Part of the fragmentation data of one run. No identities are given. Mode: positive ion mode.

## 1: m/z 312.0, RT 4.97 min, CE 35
strong (>25%)	204.0, 246.1, 247.1, 248.1, 269.9, 282.0, 283.0, 284.0
weak (<25%)	177.1, 206.0, 209.0, 211.1, 244.0, 245.2, 249.2, 267.9, 268.9, 285.0

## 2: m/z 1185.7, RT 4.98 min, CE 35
strong (>25%)	1081.4, 1139.4
weak (<25%)	1082.4, 1140.5

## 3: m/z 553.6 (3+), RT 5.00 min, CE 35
strong (>25%)	632.0, 690.6
weak (<25%)	468.0, 481.2, 529.5, 533.5, 538.6, 541.5, 575.2, 575.9, 621.9, 676.3, 677.0, 681.7, 691.5, 701.5, 733.1, 747.1

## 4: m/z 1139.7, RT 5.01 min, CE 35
strong (>25%)	1081.5, 1082.6, 1121.6
weak (<25%)	1010.5, 1011.6, 1053.5, 1079.6, 1083.7, 1111.6, 1122.6

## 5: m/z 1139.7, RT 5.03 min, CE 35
strong (>25%)	1081.6, 1082.6, 1121.6
weak (<25%)	1010.5, 1079.6, 1083.6, 1111.5, 1122.7

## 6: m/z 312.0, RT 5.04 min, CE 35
strong (>25%)	204.1, 246.1, 247.1, 248.0, 270.0, 282.0, 283.0, 284.0
weak (<25%)	177.1, 206.0, 209.1, 210.2, 211.1, 244.1, 245.2, 268.1, 269.0, 285.1

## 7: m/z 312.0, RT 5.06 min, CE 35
strong (>25%)	204.0, 246.1, 247.1, 248.0, 270.0, 283.0, 284.0
weak (<25%)	206.0, 209.1, 210.2, 211.2, 244.1, 245.1, 249.1, 268.0, 269.1, 282.0, 285.1

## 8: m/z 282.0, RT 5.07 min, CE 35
strong (>25%)	86.3, 223.1, 240.0, 246.1, 265.1
weak (<25%)	87.3, 177.1, 203.9, 210.2, 236.9, 241.0, 242.1, 244.1, 245.3, 247.1, 263.1, 264.0, 266.1

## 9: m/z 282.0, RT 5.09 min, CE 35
strong (>25%)	86.3, 223.0, 240.0, 246.0, 263.0, 265.1
weak (<25%)	187.1, 203.7, 211.3, 224.0, 237.1, 239.3, 241.1, 242.1, 247.1, 263.9, 266.2, 282.2

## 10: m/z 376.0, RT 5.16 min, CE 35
strong (>25%)	307.9
weak (<25%)	308.9

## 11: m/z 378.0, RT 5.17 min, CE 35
strong (>25%)	310.0
weak (<25%)	308.0, 309.2, 311.1

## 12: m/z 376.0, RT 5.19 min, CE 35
strong (>25%)	308.0
weak (<25%)	309.1

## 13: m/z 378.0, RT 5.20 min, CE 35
strong (>25%)	310.0
weak (<25%)	308.1, 309.2, 311.0

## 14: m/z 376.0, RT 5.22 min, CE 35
strong (>25%)	308.0
weak (<25%)	309.0

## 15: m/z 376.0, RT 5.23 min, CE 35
strong (>25%)	307.9
weak (<25%)	308.9

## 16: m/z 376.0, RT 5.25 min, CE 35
strong (>25%)	308.0
weak (<25%)	309.0

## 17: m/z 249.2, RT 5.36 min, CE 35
strong (>25%)	115.0, 173.0
weak (<25%)	101.3, 117.2, 174.1, 175.0, 230.4, 231.3

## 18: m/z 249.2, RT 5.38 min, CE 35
strong (>25%)	173.1
weak (<25%)	101.2, 114.5, 115.2, 116.4, 117.3, 133.1, 174.1, 175.1, 231.2

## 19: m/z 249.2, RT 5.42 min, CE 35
strong (>25%)	173.0
weak (<25%)	101.1, 114.5, 115.2, 117.2, 133.1, 174.0, 175.1, 230.5, 231.4

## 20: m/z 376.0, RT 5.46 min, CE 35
strong (>25%)	308.0
weak (<25%)	309.0

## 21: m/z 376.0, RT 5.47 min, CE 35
strong (>25%)	308.0
weak (<25%)	309.0

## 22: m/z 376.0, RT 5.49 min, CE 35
strong (>25%)	307.9
weak (<25%)	309.0

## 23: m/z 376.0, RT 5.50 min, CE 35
strong (>25%)	307.9
weak (<25%)	309.0

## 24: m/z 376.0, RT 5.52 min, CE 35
strong (>25%)	307.9
weak (<25%)	309.0

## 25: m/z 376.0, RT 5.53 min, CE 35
strong (>25%)	307.9
weak (<25%)	308.9

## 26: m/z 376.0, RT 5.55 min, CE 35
strong (>25%)	307.9
weak (<25%)	308.9

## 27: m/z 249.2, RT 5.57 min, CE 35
strong (>25%)	115.0, 173.1
weak (<25%)	101.2, 116.4, 117.3, 172.5, 174.2, 175.1, 231.0

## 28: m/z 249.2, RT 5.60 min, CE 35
strong (>25%)	115.0, 173.0
weak (<25%)	101.2, 117.3, 174.0, 175.0, 231.0

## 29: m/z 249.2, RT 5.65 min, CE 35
strong (>25%)	115.0, 173.1
weak (<25%)	100.7, 101.3, 116.6, 117.3, 133.1, 172.5, 174.4, 175.1, 191.2, 230.4, 231.2

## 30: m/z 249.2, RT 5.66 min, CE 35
strong (>25%)	115.0, 173.0
weak (<25%)	101.1, 116.6, 117.2, 174.3, 175.1, 230.4, 231.1

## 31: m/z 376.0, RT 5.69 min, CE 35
strong (>25%)	307.9
weak (<25%)	309.0

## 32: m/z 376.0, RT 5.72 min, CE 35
strong (>25%)	307.9
weak (<25%)	309.0

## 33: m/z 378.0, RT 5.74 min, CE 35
strong (>25%)	309.2, 310.0
weak (<25%)	308.0, 310.9

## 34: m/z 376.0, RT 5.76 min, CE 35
strong (>25%)	307.9
weak (<25%)	309.1

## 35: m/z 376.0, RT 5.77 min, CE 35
strong (>25%)	308.0
weak (<25%)	309.0

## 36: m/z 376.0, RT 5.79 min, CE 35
strong (>25%)	308.0
weak (<25%)	309.0

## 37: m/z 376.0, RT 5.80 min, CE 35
strong (>25%)	308.0
weak (<25%)	309.0

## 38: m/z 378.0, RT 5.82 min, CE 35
strong (>25%)	309.9
weak (<25%)	307.9, 309.2, 310.9

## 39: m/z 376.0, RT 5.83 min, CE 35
strong (>25%)	308.0
weak (<25%)	309.1

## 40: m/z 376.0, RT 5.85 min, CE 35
strong (>25%)	307.9
weak (<25%)	308.9

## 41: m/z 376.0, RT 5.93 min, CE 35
strong (>25%)	307.9
weak (<25%)	309.0

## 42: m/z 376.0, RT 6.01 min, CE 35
strong (>25%)	307.9
weak (<25%)	308.9

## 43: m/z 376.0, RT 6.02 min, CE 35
strong (>25%)	307.9
weak (<25%)	309.0

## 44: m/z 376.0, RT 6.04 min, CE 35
strong (>25%)	308.0
weak (<25%)	309.1

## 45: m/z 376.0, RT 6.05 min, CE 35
strong (>25%)	307.9
weak (<25%)	308.9

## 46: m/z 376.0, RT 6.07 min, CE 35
strong (>25%)	307.9
weak (<25%)	308.9

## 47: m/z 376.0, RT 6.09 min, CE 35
strong (>25%)	307.9
weak (<25%)	308.9

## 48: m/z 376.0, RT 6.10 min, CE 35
strong (>25%)	307.9
weak (<25%)	309.0

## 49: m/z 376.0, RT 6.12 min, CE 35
strong (>25%)	307.9
weak (<25%)	308.9

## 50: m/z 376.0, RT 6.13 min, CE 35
strong (>25%)	307.9
weak (<25%)	309.0

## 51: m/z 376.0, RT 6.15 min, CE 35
strong (>25%)	307.9
weak (<25%)	308.9

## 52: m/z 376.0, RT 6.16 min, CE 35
strong (>25%)	308.0
weak (<25%)	309.0

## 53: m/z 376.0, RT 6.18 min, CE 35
strong (>25%)	308.0
weak (<25%)	309.1

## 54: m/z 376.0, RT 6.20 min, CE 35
strong (>25%)	308.0
weak (<25%)	309.1

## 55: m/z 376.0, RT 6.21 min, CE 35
strong (>25%)	307.9
weak (<25%)	308.9

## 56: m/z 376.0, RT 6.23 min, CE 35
strong (>25%)	307.9
weak (<25%)	309.0

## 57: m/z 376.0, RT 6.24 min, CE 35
strong (>25%)	307.9
weak (<25%)	309.0

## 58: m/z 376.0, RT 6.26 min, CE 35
strong (>25%)	308.0
weak (<25%)	309.1

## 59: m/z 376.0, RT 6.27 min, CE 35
strong (>25%)	308.0
weak (<25%)	309.1

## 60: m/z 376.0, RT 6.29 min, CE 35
strong (>25%)	307.9
weak (<25%)	308.9

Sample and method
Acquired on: LTQ-FT (Thermo Fisher Scientific)
Run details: blank or medium control
Project: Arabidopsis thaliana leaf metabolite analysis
